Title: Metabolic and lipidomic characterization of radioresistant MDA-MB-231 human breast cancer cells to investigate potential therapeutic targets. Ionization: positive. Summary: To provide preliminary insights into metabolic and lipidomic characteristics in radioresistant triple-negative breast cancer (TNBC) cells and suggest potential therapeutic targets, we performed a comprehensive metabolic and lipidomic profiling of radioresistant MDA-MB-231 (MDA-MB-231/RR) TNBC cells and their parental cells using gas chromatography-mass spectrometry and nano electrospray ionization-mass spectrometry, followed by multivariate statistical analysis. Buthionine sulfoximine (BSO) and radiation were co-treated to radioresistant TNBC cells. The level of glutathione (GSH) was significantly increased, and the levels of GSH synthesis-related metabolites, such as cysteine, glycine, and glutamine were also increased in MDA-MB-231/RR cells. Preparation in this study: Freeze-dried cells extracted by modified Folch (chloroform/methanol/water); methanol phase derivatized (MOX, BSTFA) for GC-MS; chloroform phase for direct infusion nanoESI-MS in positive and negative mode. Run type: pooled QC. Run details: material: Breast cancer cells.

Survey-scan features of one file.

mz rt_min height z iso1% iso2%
783.4 0.19 2.4e4 - - -
704.2 0.19 1.9e4 1 61 -
608.3 0.20 2.4e4 - - -
831.9 0.20 2.2e4 - - -
624.3 0.20 2.0e4 - - -
1168.3 0.20 2.0e4 - - -
685.1 0.20 2.0e4 - - -
808.1 0.20 1.8e4 - - -
1038.1 0.20 1.7e4 - - -
816.6 0.20 3.0e4 - - -
1035.7 0.20 2.6e4 - - -
721.5 0.20 2.5e4 - - -
577.6 0.20 2.1e4 - - -
565.1 0.20 1.9e4 - - -
628.1 0.20 1.7e4 - - -
600.3 0.20 1.6e4 - - -
789.5 0.20 3.4e4 - - -
579.7 0.20 2.2e4 - - -
897.5 0.20 1.7e4 - - -
748.7 0.20 1.6e4 - - -
817.0 0.20 3.1e4 - - -
608.8 0.20 2.8e4 - - -
823.3 0.20 1.9e4 - - -
1169.5 0.20 1.9e4 1 82 -
846.5 0.20 1.7e4 - - -
793.2 0.20 1.7e4 - - -
1058.1 0.20 1.6e4 1 63 -
758.1 0.20 3.2e4 - - -
832.9 0.20 2.7e4 - - -
986.3 0.20 2.3e4 - - -
611.7 0.20 2.0e4 - - -
792.2 0.20 2.0e4 - - -
850.6 0.20 1.8e4 - - -
1034.1 0.20 1.7e4 - - -
1130.0 0.20 1.6e4 - - -
985.8 0.20 1.6e4 - - -
843.2 0.20 1.6e4 - - -
1015.4 0.20 1.6e4 1 96 -
718.4 0.21 2.6e4 1 63 -
774.5 0.21 2.4e4 - - -
657.2 0.21 1.6e4 - - -
1009.0 0.21 2.9e4 - - -
748.4 0.21 2.1e4 1 56 -
625.6 0.21 1.9e4 - - -
586.2 0.21 1.8e4 - - -
1086.6 0.21 1.6e4 - - -
585.1 0.21 3.2e4 1 41 -
782.5 0.21 3.0e4 - - -
806.1 0.21 1.9e4 - - -
894.9 0.21 1.7e4 - - -
627.3 0.21 1.7e4 - - -
733.7 0.21 2.4e4 - - -
703.4 0.21 2.3e4 - - -
734.3 0.21 2.1e4 - - -
797.7 0.21 1.9e4 - - -
632.7 0.21 1.7e4 - - -
785.4 0.21 2.9e4 - - -
790.0 0.21 2.6e4 - - -
532.3 0.21 2.2e4 - - -
704.8 0.21 1.8e4 - - -
504.5 0.21 1.8e4 - - -
1015.2 0.21 1.6e4 - - -
763.3 0.21 1.6e4 - - -
746.5 0.22 3.4e4 - - -
810.5 0.22 2.3e4 - - -
718.7 0.22 2.1e4 - - -
706.5 0.22 1.9e4 1 67 -
687.8 0.22 1.9e4 - - -
632.8 0.22 1.7e4 - - -
580.7 0.22 1.6e4 - - -
627.7 0.22 1.6e4 - - -
800.0 0.22 3.5e4 - - -
983.3 0.22 1.7e4 - - -
762.7 0.22 2.6e4 - - -
626.7 0.22 2.3e4 - - -
806.3 0.22 2.1e4 - - -
613.2 0.22 2.0e4 - - -
794.5 0.22 2.0e4 - - -
480.6 0.22 2.0e4 - - -
986.6 0.22 1.8e4 - - -
592.6 0.22 2.5e4 - - -
757.8 0.22 1.8e4 - - -
1129.2 0.22 1.7e4 - - -
836.4 0.22 1.7e4 - - -
1013.8 0.22 3.1e4 - - -
1036.4 0.22 3.1e4 - - -
641.1 0.22 1.7e4 - - -
733.2 0.22 1.7e4 - - -
815.3 0.23 2.6e4 - - -
790.5 0.23 2.3e4 1 57 -
835.0 0.23 2.3e4 - - -
782.7 0.23 2.0e4 - - -
562.6 0.23 1.9e4 - - -
630.9 0.23 1.9e4 - - -
825.1 0.23 1.8e4 - - -
532.2 0.23 3.0e4 - - -
807.4 0.23 1.7e4 - - -
766.4 0.23 1.6e4 - - -
1072.1 0.23 1.6e4 - - -
576.5 0.23 3.0e4 - - -
1010.0 0.23 2.7e4 - - -
832.2 0.23 2.6e4 - - -
508.6 0.23 2.4e4 - - -
615.0 0.23 2.2e4 - - -
1034.2 0.23 1.8e4 - - -
595.1 0.23 3.3e4 - - -
704.5 0.23 2.3e4 - - -
794.3 0.23 2.2e4 - - -
985.3 0.24 2.1e4 - - -
1038.6 0.24 1.9e4 1 67 -
522.3 0.24 1.8e4 - - -
706.4 0.24 1.7e4 - - -
612.3 0.24 1.8e4 - - -
623.3 0.24 1.6e4 - - -
762.0 0.24 2.9e4 - - -
1039.1 0.24 2.0e4 1 63 -
1033.2 0.24 1.8e4 - - -
810.8 0.24 1.7e4 - - -
807.8 0.24 1.7e4 - - -
642.2 0.24 1.6e4 - - -
748.5 0.24 2.4e4 - - -
1041.9 0.24 1.6e4 - - -
791.9 0.24 1.6e4 - - -
823.1 0.24 2.0e4 - - -
624.9 0.24 1.9e4 - - -
834.5 0.24 1.9e4 - - -
808.8 0.24 1.8e4 - - -
746.7 0.25 2.8e4 1 38 -
768.5 0.25 2.5e4 - - -
790.0 0.25 2.5e4 - - -
685.2 0.25 2.3e4 - - -
508.7 0.25 2.3e4 - - -
825.0 0.25 2.1e4 - - -
730.7 0.25 1.7e4 1 69 -
565.3 0.25 1.7e4 1 57 -
608.9 0.25 3.0e4 - - -
522.7 0.25 2.1e4 1 46 -
537.2 0.25 2.0e4 1 55 -
772.5 0.25 1.9e4 - - -
816.1 0.25 2.2e4 - - -
579.9 0.25 1.8e4 - - -
623.1 0.25 1.8e4 - - -
822.4 0.25 1.7e4 - - -
790.6 0.25 2.0e4 - - -
769.4 0.25 1.9e4 1 77 -
1035.7 0.25 1.9e4 - - -
746.4 0.26 3.2e4 - - -
595.3 0.26 2.6e4 - - -
596.3 0.26 1.8e4 - - -
829.6 0.26 1.7e4 - - -
722.3 0.26 1.6e4 - - -
774.7 0.26 3.0e4 - - -
1032.0 0.26 2.1e4 1 63 -
719.6 0.26 1.9e4 - - -
531.8 0.26 1.8e4 - - -
791.1 0.26 1.8e4 - - -
600.8 0.26 1.7e4 - - -
835.2 0.26 1.7e4 - - -
533.2 0.26 1.6e4 - - -
594.4 0.26 3.4e4 - - -
817.9 0.26 3.1e4 - - -
624.5 0.26 2.1e4 - - -
1087.0 0.26 1.9e4 - - -
1056.4 0.26 1.7e4 - - -
747.3 0.26 1.9e4 - - -
626.8 0.26 2.3e4 - - -
1168.0 0.26 2.2e4 1 74 -
826.0 0.26 1.7e4 - - -
758.2 0.27 2.5e4 - - -
615.0 0.27 2.1e4 - - -
733.1 0.27 2.1e4 - - -
607.5 0.27 1.9e4 - - -
797.3 0.27 1.9e4 - - -
1041.4 0.27 1.7e4 1 88 -
677.0 0.27 1.7e4 - - -
808.6 0.27 2.4e4 - - -
986.2 0.27 1.6e4 1 76 -
1039.7 0.27 1.6e4 - - -
783.6 0.27 2.5e4 - - -
805.2 0.27 2.5e4 - - -
598.9 0.27 1.8e4 - - -
617.2 0.27 1.8e4 - - -
585.1 0.27 2.2e4 - - -
744.3 0.27 2.1e4 - - -
823.7 0.27 1.8e4 - - -
894.7 0.27 1.7e4 - - -
734.9 0.27 1.7e4 - - -
1008.9 0.27 3.2e4 - - -
798.8 0.27 2.5e4 - - -
810.5 0.27 2.5e4 - - -
895.1 0.27 2.4e4 - - -
799.2 0.27 2.2e4 - - -
1035.2 0.27 2.1e4 - - -
822.3 0.27 2.0e4 - - -
812.5 0.27 2.0e4 - - -
748.2 0.27 1.8e4 - - -
642.1 0.27 1.8e4 - - -
944.6 0.27 1.7e4 - - -
1040.9 0.27 1.6e4 - - -
1014.3 0.28 2.6e4 - - -
